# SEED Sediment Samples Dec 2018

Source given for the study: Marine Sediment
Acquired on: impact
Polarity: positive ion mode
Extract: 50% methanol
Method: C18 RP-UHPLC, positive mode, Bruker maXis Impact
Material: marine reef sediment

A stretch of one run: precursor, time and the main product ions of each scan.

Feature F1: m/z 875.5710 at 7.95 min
875.5699:1.00

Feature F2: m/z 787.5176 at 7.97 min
787.5177:1.00

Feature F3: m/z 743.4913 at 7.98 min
743.4917:1.00

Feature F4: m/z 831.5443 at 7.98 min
158.9642:0.01
216.9207:0.01
226.9525:0.02
352.9205:0.01
420.8922:0.01
831.5446:1.00

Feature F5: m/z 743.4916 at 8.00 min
743.4916:1.00

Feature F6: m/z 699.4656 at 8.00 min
699.4654:1.00

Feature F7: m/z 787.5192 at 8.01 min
90.9764:0.02
128.9543:0.02
158.9649:0.04
174.9539:0.03
200.9518:0.04
226.9471:0.03
310.9268:0.05
378.9126:0.03
446.8917:0.02
785.5070:0.01
787.5191:1.00

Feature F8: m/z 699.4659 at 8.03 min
226.9503:0.01
699.4661:1.00

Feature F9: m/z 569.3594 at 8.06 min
567.3871:1.00
569.3589:0.22

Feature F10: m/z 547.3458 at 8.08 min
80.9475:0.01
95.0867:0.01
137.1312:0.01
158.9660:0.01
216.9248:0.02
226.9481:0.01
283.2613:0.05
284.2671:0.01
307.2620:0.02
308.2593:0.01
528.4724:0.01
545.4053:0.01
547.3452:1.00

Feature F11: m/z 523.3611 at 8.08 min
200.9531:0.01
262.9251:0.01
283.2642:0.05
284.2667:0.01
523.3609:1.00

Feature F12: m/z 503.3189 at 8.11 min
89.0610:0.01
109.0995:0.01
283.2635:0.06
284.2701:0.01
377.2132:0.01
501.3763:0.01
503.3192:1.00

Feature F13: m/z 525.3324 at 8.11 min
243.8769:0.02
283.2636:0.02
522.6015:0.02
523.3604:0.57
525.3318:1.00

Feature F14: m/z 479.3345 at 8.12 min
80.9499:0.03
90.9776:0.05
128.9528:0.03
283.2630:0.28
284.2595:0.04
479.3361:1.00

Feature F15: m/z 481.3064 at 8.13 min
80.9479:0.01
90.9795:0.02
140.0691:0.02
218.9179:0.01
283.2625:0.06
479.3390:0.05
481.3056:1.00

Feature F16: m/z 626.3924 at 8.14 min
541.0099:0.11
559.0236:0.05
623.0322:1.00
624.0347:0.24
626.3942:0.80

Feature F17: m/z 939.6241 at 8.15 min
140.0648:0.01
158.9634:0.02
200.9521:0.01
226.9500:0.03
283.2635:0.01
336.9272:0.01
939.6223:1.00

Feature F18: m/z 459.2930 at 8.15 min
128.9557:0.05
283.2633:0.07
457.3478:0.06
459.2935:1.00

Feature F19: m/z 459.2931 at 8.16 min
123.0429:0.21
128.9537:0.22
283.2629:0.27
459.2909:1.00

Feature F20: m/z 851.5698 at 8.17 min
851.5706:1.00

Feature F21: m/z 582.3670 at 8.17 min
309.2755:0.02
310.2851:0.01
582.3661:1.00

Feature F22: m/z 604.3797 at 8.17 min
64.9792:0.03
200.9531:0.09
216.9222:0.05
604.3784:1.00

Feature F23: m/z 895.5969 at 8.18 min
135.0029:0.02
200.9520:0.03
216.9237:0.06
226.9505:0.12
352.9151:0.03
488.8879:0.04
659.2896:0.03
895.5964:1.00

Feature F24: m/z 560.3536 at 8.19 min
309.2795:0.02
310.2803:0.01
560.3529:1.00

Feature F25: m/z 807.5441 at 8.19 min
807.5438:1.00

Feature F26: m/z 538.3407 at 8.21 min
200.9511:0.02
309.2784:0.03
310.2812:0.01
538.3407:1.00

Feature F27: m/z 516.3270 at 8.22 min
89.0597:0.01
309.2786:0.05
310.2832:0.01
516.3265:1.00

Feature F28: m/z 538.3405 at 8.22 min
64.9785:0.01
158.9650:0.01
200.9513:0.05
309.2806:0.02
397.2080:0.01
514.6652:0.01
538.3401:1.00

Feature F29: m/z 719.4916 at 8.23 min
719.4919:1.00

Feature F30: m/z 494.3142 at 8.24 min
90.9793:0.01
158.9638:0.01
226.9513:0.01
309.2767:0.02
494.3134:1.00
